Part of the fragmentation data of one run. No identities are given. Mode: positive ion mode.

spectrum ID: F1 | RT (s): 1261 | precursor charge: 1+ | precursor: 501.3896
MZ | Abundance
--- | ---
55.004 | 9
55.929 | 34
56.915 | 8
81.059 | 10
83.032 | 47
84.989 | 13
86.018 | 13
95.027 | 6
107.002 | 7
112.049 | 14
122.097 | 17
123.142 | 100
124.100 | 42
125.113 | 28
126.106 | 17
140.076 | 9
170.048 | 7
333.123 | 8
361.364 | 6
389.221 | 21
390.280 | 66
446.212 | 32

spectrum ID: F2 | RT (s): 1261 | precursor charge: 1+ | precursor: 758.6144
MZ | Abundance
--- | ---
184.047 | 66
265.229 | 6
380.870 | 3
381.320 | 100
603.610 | 29
663.359 | 2
663.672 | 3

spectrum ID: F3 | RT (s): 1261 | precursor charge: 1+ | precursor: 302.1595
MZ | Abundance
--- | ---
56.923 | 4
69.074 | 3
71.024 | 3
81.052 | 2
83.041 | 3
85.010 | 2
97.093 | 2
99.102 | 100
102.028 | 12
107.117 | 2
123.084 | 7
141.078 | 6
163.172 | 2
168.979 | 2
202.064 | 3
213.056 | 16
242.091 | 3
256.208 | 3
284.096 | 4

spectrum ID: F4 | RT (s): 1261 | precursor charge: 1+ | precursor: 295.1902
MZ | Abundance
--- | ---
55.036 | 2
56.981 | 13
69.056 | 5
71.035 | 4
72.990 | 22
81.051 | 3
83.087 | 4
85.018 | 2
91.006 | 22
95.103 | 5
97.117 | 4
109.117 | 3
123.087 | 3
133.136 | 2
137.054 | 3
221.060 | 3
225.051 | 100
227.098 | 17
228.970 | 2
277.310 | 3

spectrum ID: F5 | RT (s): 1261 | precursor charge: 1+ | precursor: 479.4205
MZ | Abundance
--- | ---
88.064 | 18
102.135 | 3
123.119 | 3
142.090 | 100
149.042 | 4
164.993 | 3
169.095 | 4
202.082 | 3
222.055 | 4
223.071 | 5
225.949 | 4
239.075 | 5
240.069 | 5
241.156 | 4
297.963 | 3
299.754 | 3
302.035 | 5
334.661 | 3
335.327 | 3
372.147 | 7
423.266 | 11
461.468 | 4

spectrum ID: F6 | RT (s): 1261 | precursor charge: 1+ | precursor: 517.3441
MZ | Abundance
--- | ---
86.042 | 2
104.084 | 11
159.033 | 100
265.230 | 7
308.076 | 4
363.170 | 14
364.184 | 27
381.302 | 97
419.230 | 4
420.284 | 14
441.335 | 2
459.317 | 20
476.290 | 4

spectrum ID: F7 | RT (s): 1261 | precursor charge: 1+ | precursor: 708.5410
MZ | Abundance
--- | ---
71.973 | 4
80.905 | 4
99.974 | 18
109.096 | 4
123.089 | 4
138.009 | 10
142.055 | 100
156.099 | 53
170.011 | 3
184.102 | 55
195.074 | 9
227.166 | 5
239.201 | 13
330.078 | 17
370.118 | 50
397.260 | 6
435.417 | 7
503.354 | 3
568.665 | 10
569.248 | 3
608.525 | 89
655.654 | 6

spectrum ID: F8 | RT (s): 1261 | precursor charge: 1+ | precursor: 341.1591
MZ | Abundance
--- | ---
54.913 | 18
56.979 | 34
69.001 | 6
71.101 | 19
73.004 | 77
81.048 | 11
83.059 | 8
90.975 | 69
95.121 | 18
97.115 | 8
99.021 | 100
109.095 | 9
111.083 | 4
123.094 | 8
147.045 | 4
173.039 | 7
187.095 | 9
229.028 | 15
267.258 | 6
285.188 | 25
323.122 | 7
325.027 | 28

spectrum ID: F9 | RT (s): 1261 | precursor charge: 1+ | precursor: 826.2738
MZ | Abundance
--- | ---
184.132 | 100
184.899 | 4
227.964 | 3
305.057 | 2
348.129 | 3
368.794 | 3
528.199 | 2
533.332 | 3
541.343 | 3
542.129 | 2
548.210 | 2
568.363 | 2
664.952 | 3
766.286 | 2
808.328 | 2
808.774 | 9

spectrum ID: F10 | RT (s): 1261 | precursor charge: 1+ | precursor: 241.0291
MZ | Abundance
--- | ---
56.968 | 94
69.041 | 68
71.075 | 34
81.024 | 25
82.927 | 47
85.100 | 21
93.130 | 22
95.072 | 34
97.111 | 60
109.032 | 52
114.006 | 20
119.018 | 26
123.078 | 25
142.998 | 21
149.105 | 21
157.026 | 47
171.143 | 27
181.056 | 21
185.092 | 45
199.194 | 30
213.120 | 26
223.147 | 100

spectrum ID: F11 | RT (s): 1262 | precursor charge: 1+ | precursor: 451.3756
MZ | Abundance
--- | ---
56.963 | 4
69.037 | 4
81.091 | 4
83.028 | 4
85.079 | 3
95.015 | 5
96.974 | 6
106.998 | 4
111.023 | 4
121.098 | 4
135.085 | 3
141.075 | 4
142.102 | 4
148.978 | 2
339.161 | 10
356.295 | 3
391.281 | 100
391.878 | 2
395.363 | 80
416.439 | 3
433.149 | 5
433.513 | 10

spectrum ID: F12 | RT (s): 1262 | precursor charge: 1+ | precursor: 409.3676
MZ | Abundance
--- | ---
57.029 | 40
69.048 | 33
71.033 | 32
81.030 | 60
83.017 | 50
85.099 | 28
95.053 | 92
97.037 | 47
109.066 | 41
111.070 | 30
121.080 | 41
123.102 | 38
135.169 | 46
149.122 | 35
219.236 | 54
229.102 | 92
237.132 | 45
270.964 | 100
297.218 | 27
349.104 | 27
353.219 | 34
391.379 | 29

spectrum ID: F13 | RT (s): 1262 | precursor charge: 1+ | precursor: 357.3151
MZ | Abundance
--- | ---
56.953 | 57
71.020 | 33
81.073 | 63
83.061 | 49
91.058 | 53
93.064 | 34
97.095 | 28
99.046 | 18
109.134 | 30
114.992 | 33
121.041 | 32
123.073 | 38
135.151 | 36
149.056 | 22
161.109 | 18
185.167 | 18
247.221 | 24
265.258 | 18
270.765 | 23
284.992 | 20
286.936 | 100
339.279 | 59

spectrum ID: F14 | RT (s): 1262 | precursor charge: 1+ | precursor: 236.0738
MZ | Abundance
--- | ---
55.963 | 14
57.005 | 46
58.012 | 12
76.974 | 8
95.048 | 51
101.069 | 4
102.081 | 3
105.047 | 13
119.047 | 4
121.135 | 5
123.034 | 5
133.097 | 4
134.090 | 3
135.024 | 6
140.963 | 61
158.929 | 4
171.051 | 5
179.083 | 11
180.056 | 33
194.152 | 3
218.068 | 7
219.061 | 100

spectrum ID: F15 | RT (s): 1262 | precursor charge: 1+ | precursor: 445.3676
MZ | Abundance
--- | ---
56.953 | 11
69.055 | 12
71.014 | 13
73.033 | 22
80.945 | 8
91.070 | 18
97.089 | 10
99.037 | 100
111.138 | 10
123.164 | 10
139.118 | 20
149.041 | 17
150.089 | 10
164.968 | 9
166.929 | 16
193.073 | 11
203.147 | 32
204.027 | 25
204.975 | 15
358.990 | 22
360.020 | 79
390.317 | 11

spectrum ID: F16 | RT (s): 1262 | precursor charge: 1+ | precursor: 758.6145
MZ | Abundance
--- | ---
86.084 | 5
95.060 | 4
184.094 | 100
184.915 | 12
298.933 | 4
300.130 | 4
358.983 | 3
381.276 | 82
382.312 | 77
576.402 | 2
603.358 | 2
603.711 | 2
604.652 | 46
664.406 | 2
664.716 | 5

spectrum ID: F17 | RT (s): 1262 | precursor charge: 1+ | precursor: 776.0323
MZ | Abundance
--- | ---
142.129 | 39
183.997 | 55
402.817 | 24
427.821 | 17
428.758 | 36
429.176 | 19
470.885 | 33
485.674 | 20
485.985 | 20
512.612 | 19
513.044 | 100
515.944 | 20
516.659 | 41
517.043 | 21
539.820 | 28
544.064 | 20
544.896 | 70
581.012 | 53
594.024 | 20
607.827 | 21
608.218 | 18
717.934 | 62

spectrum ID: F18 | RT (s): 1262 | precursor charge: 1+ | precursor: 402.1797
MZ | Abundance
--- | ---
73.060 | 14
99.058 | 100
100.063 | 36
149.047 | 14
166.969 | 16
171.156 | 18
185.049 | 9
221.048 | 18
222.003 | 32
225.018 | 53
226.010 | 53
227.983 | 10
239.120 | 29
240.103 | 34
291.046 | 33
295.079 | 11
296.151 | 39
299.100 | 12
300.016 | 25
314.035 | 8
347.168 | 34
385.440 | 10

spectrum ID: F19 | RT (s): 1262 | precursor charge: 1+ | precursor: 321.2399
MZ | Abundance
--- | ---
54.895 | 34
56.946 | 64
66.956 | 27
68.990 | 71
71.089 | 45
81.078 | 100
83.067 | 54
85.094 | 64
93.120 | 22
97.088 | 73
98.997 | 33
107.087 | 26
109.050 | 44
113.122 | 44
121.100 | 38
135.102 | 32
137.024 | 17
149.131 | 29
165.163 | 16
177.063 | 20
207.224 | 17
303.304 | 49

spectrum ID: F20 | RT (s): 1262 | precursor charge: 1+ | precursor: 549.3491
MZ | Abundance
--- | ---
95.073 | 2
102.121 | 3
121.046 | 3
122.922 | 3
132.976 | 2
148.935 | 5
165.008 | 7
179.178 | 2
184.090 | 5
211.107 | 2
380.953 | 9
381.386 | 2
385.279 | 2
437.243 | 100
489.192 | 2
493.293 | 34
494.066 | 2
513.584 | 5
531.464 | 9

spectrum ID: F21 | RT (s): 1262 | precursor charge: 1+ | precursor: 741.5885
MZ | Abundance
--- | ---
68.990 | 2
81.065 | 4
95.028 | 3
118.983 | 2
184.051 | 11
265.221 | 6
339.176 | 2
381.259 | 100
441.425 | 2
509.932 | 4
603.588 | 31
619.048 | 2
663.522 | 2
682.559 | 3

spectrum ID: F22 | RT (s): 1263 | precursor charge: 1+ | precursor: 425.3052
MZ | Abundance
--- | ---
56.994 | 100
68.996 | 12
71.046 | 12
80.987 | 11
83.028 | 8
85.078 | 6
95.037 | 12
97.059 | 7
98.953 | 7
112.111 | 10
123.035 | 10
175.069 | 6
185.164 | 6
201.213 | 6
203.102 | 11
257.049 | 27
299.199 | 8
313.264 | 57
341.279 | 6
369.070 | 12
369.373 | 9
379.371 | 6

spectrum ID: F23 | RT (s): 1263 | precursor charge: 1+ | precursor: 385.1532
MZ | Abundance
--- | ---
67.055 | 45
84.934 | 42
91.088 | 54
112.999 | 39
130.937 | 67
132.066 | 21
149.107 | 38
166.911 | 41
220.977 | 23
222.970 | 61
225.052 | 100
226.175 | 24
227.024 | 98
239.017 | 27
241.056 | 43
275.074 | 25
297.175 | 22
299.049 | 32
300.926 | 24
331.177 | 99
358.883 | 18
369.156 | 18

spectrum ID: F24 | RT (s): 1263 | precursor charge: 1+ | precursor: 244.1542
MZ | Abundance
--- | ---
54.953 | 85
57.010 | 7
73.052 | 26
83.001 | 100
84.918 | 5
97.000 | 4
112.094 | 5
114.079 | 4
121.043 | 3
129.989 | 5
131.992 | 5
153.031 | 3
159.927 | 24
163.125 | 3
169.133 | 3
170.072 | 6
180.152 | 4
188.101 | 9
197.973 | 6
215.857 | 16
216.194 | 6
226.060 | 8

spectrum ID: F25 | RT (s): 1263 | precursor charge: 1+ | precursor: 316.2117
MZ | Abundance
--- | ---
54.897 | 20
57.056 | 31
71.012 | 12
81.025 | 12
82.936 | 7
95.128 | 8
97.122 | 8
102.106 | 26
120.963 | 9
121.960 | 13
123.082 | 19
139.066 | 19
140.098 | 18
149.012 | 9
158.967 | 14
175.907 | 10
202.804 | 9
203.126 | 11
204.085 | 12
216.084 | 54
227.162 | 18
316.209 | 100

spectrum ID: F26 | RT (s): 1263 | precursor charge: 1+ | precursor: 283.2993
MZ | Abundance
--- | ---
54.980 | 12
56.966 | 3
88.021 | 35
142.067 | 100

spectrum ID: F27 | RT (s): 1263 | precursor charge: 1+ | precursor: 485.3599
MZ | Abundance
--- | ---
60.060 | 9
62.045 | 6
83.057 | 6
88.027 | 4
97.058 | 7
121.123 | 6
139.067 | 4
149.051 | 7
159.130 | 5
202.955 | 11
265.187 | 4
297.061 | 4
318.976 | 5
346.274 | 100
346.934 | 6
375.214 | 62
393.186 | 6
431.361 | 56
443.359 | 5
451.362 | 6
469.112 | 5
469.497 | 11

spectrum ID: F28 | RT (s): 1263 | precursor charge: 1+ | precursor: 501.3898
MZ | Abundance
--- | ---
55.942 | 9
81.097 | 6
83.017 | 14
83.967 | 10
109.043 | 5
123.136 | 16
124.059 | 9
133.069 | 6
148.943 | 7
166.929 | 7
299.014 | 18
344.719 | 5
347.135 | 6
362.167 | 4
363.352 | 7
390.247 | 6
391.238 | 21
415.154 | 6
419.091 | 17
419.511 | 9
447.280 | 100
485.411 | 10

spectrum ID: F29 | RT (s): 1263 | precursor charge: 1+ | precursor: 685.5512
MZ | Abundance
--- | ---
66.987 | 5
72.940 | 13
91.026 | 7
95.109 | 5
109.017 | 23
148.992 | 9
155.132 | 11
167.060 | 7
173.055 | 6
221.068 | 13
225.105 | 14
239.117 | 15
284.961 | 7
295.120 | 4
299.006 | 7
341.006 | 9
355.021 | 38
358.968 | 65
383.236 | 66
429.135 | 46
495.460 | 100
569.542 | 8

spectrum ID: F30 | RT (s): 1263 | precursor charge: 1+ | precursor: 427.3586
MZ | Abundance
--- | ---
57.043 | 10
69.074 | 2
71.065 | 15
81.066 | 4
121.137 | 12
139.130 | 29
149.079 | 4
157.102 | 2
165.060 | 3
167.105 | 2
185.105 | 28
203.134 | 100
203.861 | 3
427.356 | 3

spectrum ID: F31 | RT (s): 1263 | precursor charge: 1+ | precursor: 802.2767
MZ | Abundance
--- | ---
81.083 | 7
84.108 | 4
85.946 | 6
95.087 | 13
96.065 | 4
97.103 | 7
104.107 | 6
109.003 | 4
176.014 | 4
184.019 | 100
184.991 | 10
252.231 | 4
253.237 | 36
254.169 | 44
263.236 | 4
264.256 | 11
265.137 | 6
280.228 | 7
281.134 | 12
282.262 | 16
284.269 | 4
413.406 | 8

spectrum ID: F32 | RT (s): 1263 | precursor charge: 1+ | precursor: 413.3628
MZ | Abundance
--- | ---
57.008 | 23
59.020 | 15
71.074 | 24
73.036 | 9
74.072 | 12
81.033 | 10
83.057 | 12
86.935 | 19
101.010 | 22
102.124 | 21
109.116 | 13
111.098 | 12
119.104 | 29
123.127 | 11
165.095 | 8
170.909 | 15
189.014 | 24
301.069 | 33
302.104 | 70
308.352 | 100
314.315 | 93
396.289 | 12

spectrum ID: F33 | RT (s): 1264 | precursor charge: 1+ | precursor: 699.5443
MZ | Abundance
--- | ---
86.054 | 4
91.043 | 2
148.974 | 5
166.986 | 4
184.081 | 100
185.048 | 19
221.144 | 11
222.176 | 2
223.079 | 3
224.872 | 5
227.023 | 7
239.116 | 11
240.277 | 4
241.015 | 5
294.981 | 5
297.012 | 5
298.955 | 5
300.293 | 3
300.985 | 5
355.153 | 3
369.324 | 3
371.054 | 3

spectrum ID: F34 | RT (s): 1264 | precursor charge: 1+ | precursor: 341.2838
MZ | Abundance
--- | ---
54.905 | 15
56.958 | 27
66.939 | 4
69.042 | 7
71.064 | 13
72.950 | 50
81.010 | 10
83.059 | 11
85.094 | 11
91.063 | 50
95.068 | 12
97.073 | 8
99.000 | 100
109.099 | 10
123.032 | 7
159.039 | 5
173.055 | 4
175.080 | 3
187.155 | 5
229.065 | 5
285.210 | 16
324.964 | 21

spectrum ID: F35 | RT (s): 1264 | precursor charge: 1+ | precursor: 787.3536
MZ | Abundance
--- | ---
184.106 | 38
185.062 | 7
314.307 | 100
770.380 | 26

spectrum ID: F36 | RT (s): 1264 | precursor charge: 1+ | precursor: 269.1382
MZ | Abundance
--- | ---
55.969 | 12
56.939 | 93
58.955 | 6
69.068 | 13
71.064 | 58
81.085 | 9
82.972 | 14
85.112 | 12
87.905 | 8
93.054 | 7
94.971 | 10
99.033 | 100
100.105 | 68
109.074 | 16
111.041 | 7
123.077 | 8
157.935 | 30
186.045 | 7
227.868 | 14
241.929 | 9
252.247 | 13
253.307 | 6

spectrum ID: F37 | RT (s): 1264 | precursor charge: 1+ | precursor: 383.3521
MZ | Abundance
--- | ---
57.039 | 100
66.974 | 22
69.038 | 23
71.020 | 79
82.964 | 38
85.090 | 54
91.027 | 5
97.051 | 45
99.096 | 6
109.067 | 58
111.138 | 14
137.077 | 14
151.066 | 9
197.051 | 15
213.096 | 20
249.106 | 5
267.255 | 25
271.159 | 8
326.950 | 23
327.362 | 7
355.992 | 13
365.255 | 13

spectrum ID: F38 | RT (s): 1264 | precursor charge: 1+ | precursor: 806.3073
MZ | Abundance
--- | ---
74.039 | 4
81.030 | 6
83.084 | 21
95.052 | 100
96.074 | 31
97.017 | 8
113.126 | 4
121.096 | 5
130.140 | 4
138.157 | 6
144.116 | 4
155.935 | 28
157.011 | 8
184.197 | 29
490.036 | 44
491.140 | 29
534.083 | 14
535.100 | 5
547.772 | 6
624.447 | 6
647.421 | 5
648.568 | 11

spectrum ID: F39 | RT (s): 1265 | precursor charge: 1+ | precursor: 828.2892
MZ | Abundance
--- | ---
80.957 | 3
150.990 | 3
184.123 | 7
193.990 | 5
195.149 | 3
314.179 | 2
556.801 | 3
570.063 | 2
571.167 | 5
584.023 | 5
585.042 | 11
627.228 | 4
628.282 | 6
656.128 | 63
657.119 | 100
658.089 | 2
811.340 | 6

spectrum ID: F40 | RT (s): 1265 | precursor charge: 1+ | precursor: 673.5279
MZ | Abundance
--- | ---
86.030 | 6
119.079 | 3
119.904 | 3
183.995 | 100
185.005 | 15
267.230 | 14

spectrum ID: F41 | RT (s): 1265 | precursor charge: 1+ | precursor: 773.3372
MZ | Abundance
--- | ---
83.049 | 4
167.061 | 5
184.040 | 12
221.089 | 9
222.082 | 4
225.005 | 9
226.099 | 7
238.991 | 16
299.137 | 4
300.081 | 4
314.254 | 31
315.312 | 6
316.266 | 7
369.068 | 4
423.887 | 7
465.799 | 4
490.005 | 12
491.106 | 7
507.790 | 6
533.954 | 5
738.272 | 6
756.359 | 100

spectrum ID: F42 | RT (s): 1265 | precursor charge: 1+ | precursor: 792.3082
MZ | Abundance
--- | ---
80.902 | 8
86.028 | 7
87.065 | 5
104.044 | 9
184.039 | 100
195.172 | 10
224.079 | 7
240.198 | 6
321.987 | 5
354.245 | 5
360.327 | 14
450.267 | 7
455.217 | 36
465.543 | 6
490.041 | 14
522.069 | 5
587.775 | 7
592.436 | 6
609.401 | 15
636.350 | 6
774.195 | 18
774.556 | 9

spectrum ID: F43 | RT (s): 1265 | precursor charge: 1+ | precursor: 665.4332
MZ | Abundance
--- | ---
184.057 | 4
423.143 | 3
439.216 | 6
441.208 | 4
479.300 | 26
495.407 | 4
497.372 | 35
535.324 | 50
535.907 | 4
553.346 | 28
553.886 | 2
591.028 | 3
591.421 | 94
592.043 | 4
609.416 | 20
647.496 | 100
648.444 | 2

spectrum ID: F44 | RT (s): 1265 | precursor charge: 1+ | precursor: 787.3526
MZ | Abundance
--- | ---
69.057 | 3
71.089 | 4
81.094 | 10
83.016 | 7
95.127 | 28
97.103 | 6
109.112 | 11
123.122 | 6
130.112 | 2
137.082 | 3
151.169 | 2
156.002 | 8
169.125 | 5
184.021 | 22
249.225 | 5
266.276 | 3
292.308 | 6
310.301 | 100
314.029 | 2
314.368 | 27
315.327 | 47
771.375 | 16

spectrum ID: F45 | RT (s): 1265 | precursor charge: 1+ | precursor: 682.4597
MZ | Abundance
--- | ---
184.235 | 3
238.904 | 3
479.284 | 5
495.098 | 3
497.277 | 18
499.461 | 2
513.825 | 2
535.339 | 31
551.428 | 3
553.376 | 21
553.799 | 2
591.415 | 85
609.437 | 29
611.158 | 3
611.595 | 4
647.463 | 100
648.275 | 2
664.375 | 2
665.396 | 14
666.011 | 3

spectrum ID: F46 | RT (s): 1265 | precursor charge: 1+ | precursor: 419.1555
MZ | Abundance
--- | ---
57.029 | 20
71.041 | 45
85.065 | 29
149.002 | 100
254.938 | 3
307.123 | 3
363.268 | 3

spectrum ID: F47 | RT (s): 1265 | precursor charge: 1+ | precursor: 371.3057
MZ | Abundance
--- | ---
55.000 | 4
56.953 | 18
71.032 | 25
72.973 | 26
83.076 | 5
91.022 | 21
101.068 | 40
111.033 | 75
113.097 | 2
129.062 | 100
133.115 | 9
147.047 | 43
149.088 | 10
151.073 | 5
167.050 | 8
168.988 | 3
268.938 | 7
283.065 | 3
285.040 | 37
299.006 | 6
301.069 | 14
355.041 | 13

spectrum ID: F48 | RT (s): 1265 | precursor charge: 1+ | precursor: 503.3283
MZ | Abundance
--- | ---
148.953 | 2
298.699 | 2
299.120 | 4
363.100 | 3
363.438 | 2
391.166 | 11
419.310 | 22
447.312 | 100
475.267 | 2

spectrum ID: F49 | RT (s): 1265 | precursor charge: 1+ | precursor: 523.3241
MZ | Abundance
--- | ---
86.012 | 5
95.102 | 3
104.096 | 40
105.084 | 13
122.993 | 3
164.960 | 3
181.233 | 3
184.101 | 59
185.039 | 18
186.056 | 3
359.396 | 2
365.256 | 18
381.301 | 13
403.216 | 16
408.912 | 3
429.877 | 3
463.331 | 100
467.292 | 3
482.106 | 3
487.261 | 5
505.307 | 15
505.657 | 3

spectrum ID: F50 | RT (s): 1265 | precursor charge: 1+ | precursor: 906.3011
MZ | Abundance
--- | ---
95.027 | 100
98.070 | 13
109.037 | 23
166.985 | 26
184.138 | 54
194.218 | 29
221.013 | 19
225.088 | 18
239.116 | 24
299.068 | 24
354.815 | 40
355.140 | 54
359.194 | 30
485.137 | 14
503.222 | 17
526.431 | 23
536.491 | 13
589.726 | 32
590.074 | 18
590.472 | 14
639.069 | 14
661.464 | 14

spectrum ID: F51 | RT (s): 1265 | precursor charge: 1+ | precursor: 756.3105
MZ | Abundance
--- | ---
71.099 | 3
73.995 | 3
84.919 | 4
111.118 | 2
118.052 | 3
119.126 | 6
184.151 | 15
185.046 | 2
296.355 | 2
314.375 | 100
329.265 | 2
365.198 | 2
382.799 | 5
466.801 | 2
493.838 | 3
503.600 | 3
504.007 | 3
508.855 | 2
571.598 | 9
572.255 | 3
583.184 | 2
738.157 | 11

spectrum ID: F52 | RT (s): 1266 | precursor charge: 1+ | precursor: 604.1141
MZ | Abundance
--- | ---
71.018 | 2
73.992 | 18
100.112 | 8
126.083 | 18
144.099 | 25
412.711 | 2
413.363 | 3
413.786 | 5
441.218 | 2
455.953 | 3
470.505 | 3
490.061 | 100
497.836 | 2
534.012 | 34
534.553 | 4
559.967 | 3
560.331 | 3
561.938 | 3

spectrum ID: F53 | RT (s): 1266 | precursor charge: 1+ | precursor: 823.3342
MZ | Abundance
--- | ---
83.034 | 7
95.088 | 55
96.037 | 6
104.119 | 5
130.085 | 5
144.174 | 5
156.045 | 16
157.011 | 9
184.078 | 100
185.240 | 4
291.940 | 4
382.938 | 4
490.043 | 16
491.072 | 5
498.197 | 4
547.374 | 15
633.219 | 6
636.144 | 4
641.574 | 13
765.396 | 7
778.348 | 4
806.351 | 5

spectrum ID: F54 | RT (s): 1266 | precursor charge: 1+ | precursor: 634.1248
MZ | Abundance
--- | ---
67.025 | 12
92.923 | 5
110.134 | 3
113.144 | 13
121.045 | 3
130.078 | 17
133.020 | 4
138.185 | 15
156.049 | 100
174.114 | 35
184.166 | 4
291.215 | 3
355.766 | 4
383.690 | 5
425.704 | 5
440.815 | 8
467.816 | 8
481.699 | 3
482.803 | 5
509.802 | 4
524.906 | 3
551.935 | 6

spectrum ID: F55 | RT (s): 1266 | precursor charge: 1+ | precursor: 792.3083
MZ | Abundance
--- | ---
176.975 | 23
184.178 | 63
206.963 | 16
311.171 | 20
356.910 | 27
368.144 | 80
386.303 | 17
410.452 | 15
435.360 | 37
471.152 | 15
529.396 | 15
589.553 | 16
610.502 | 37
617.555 | 34
623.329 | 16
673.330 | 24
690.353 | 17
708.490 | 16
734.465 | 29
751.103 | 18
775.269 | 100
775.726 | 27

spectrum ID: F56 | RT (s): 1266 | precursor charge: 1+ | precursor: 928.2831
MZ | Abundance
--- | ---
111.045 | 7
416.255 | 5
443.112 | 5
471.826 | 5
591.619 | 7
596.262 | 3
669.798 | 9
683.919 | 5
692.842 | 5
698.102 | 5
700.286 | 3
712.050 | 4
725.974 | 9
740.223 | 10
751.341 | 5
766.220 | 4
768.524 | 5
782.872 | 8
812.152 | 100
826.083 | 3
868.401 | 4
910.393 | 5

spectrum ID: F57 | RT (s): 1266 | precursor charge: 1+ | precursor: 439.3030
MZ | Abundance
--- | ---
57.046 | 18
68.991 | 13
71.009 | 14
80.972 | 9
83.105 | 9
85.101 | 14
109.088 | 8
121.162 | 16
139.053 | 7
150.977 | 7
154.027 | 7
155.109 | 12
172.999 | 21
203.106 | 12
215.103 | 7
323.277 | 7
327.111 | 58
365.232 | 8
379.333 | 100
383.171 | 81
385.757 | 7
421.334 | 15

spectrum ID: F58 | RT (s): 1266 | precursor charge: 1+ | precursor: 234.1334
MZ | Abundance
--- | ---
44.960 | 17
54.918 | 11
56.951 | 13
70.973 | 6
83.000 | 21
88.945 | 5
95.081 | 5
107.098 | 4
111.106 | 65
128.982 | 13
133.053 | 5
147.023 | 21
149.080 | 5
155.101 | 87
164.061 | 4
173.075 | 100
177.970 | 6
197.966 | 7
199.076 | 6
206.091 | 14
215.964 | 5
217.007 | 91

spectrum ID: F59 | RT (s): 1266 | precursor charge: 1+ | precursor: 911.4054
MZ | Abundance
--- | ---
88.082 | 23
124.892 | 2
142.075 | 100
184.165 | 3
333.905 | 2
355.900 | 4
441.280 | 3
875.292 | 2
911.400 | 10

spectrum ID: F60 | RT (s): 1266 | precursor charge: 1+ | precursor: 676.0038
MZ | Abundance
--- | ---
184.050 | 45
198.060 | 30
338.343 | 44
355.790 | 29
370.905 | 13
376.012 | 21
382.846 | 14
383.732 | 95
398.709 | 38
399.680 | 16
420.030 | 15
425.754 | 50
426.208 | 17
440.707 | 20
467.977 | 66
483.039 | 19
509.876 | 61
510.988 | 15
524.711 | 13
525.078 | 39
551.933 | 100
658.268 | 20

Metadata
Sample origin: Homo sapiens
Mass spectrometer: Orbitrap Eclipse
Material: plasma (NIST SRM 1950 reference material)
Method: MS/MS in quadrupole linear ion trap
Project: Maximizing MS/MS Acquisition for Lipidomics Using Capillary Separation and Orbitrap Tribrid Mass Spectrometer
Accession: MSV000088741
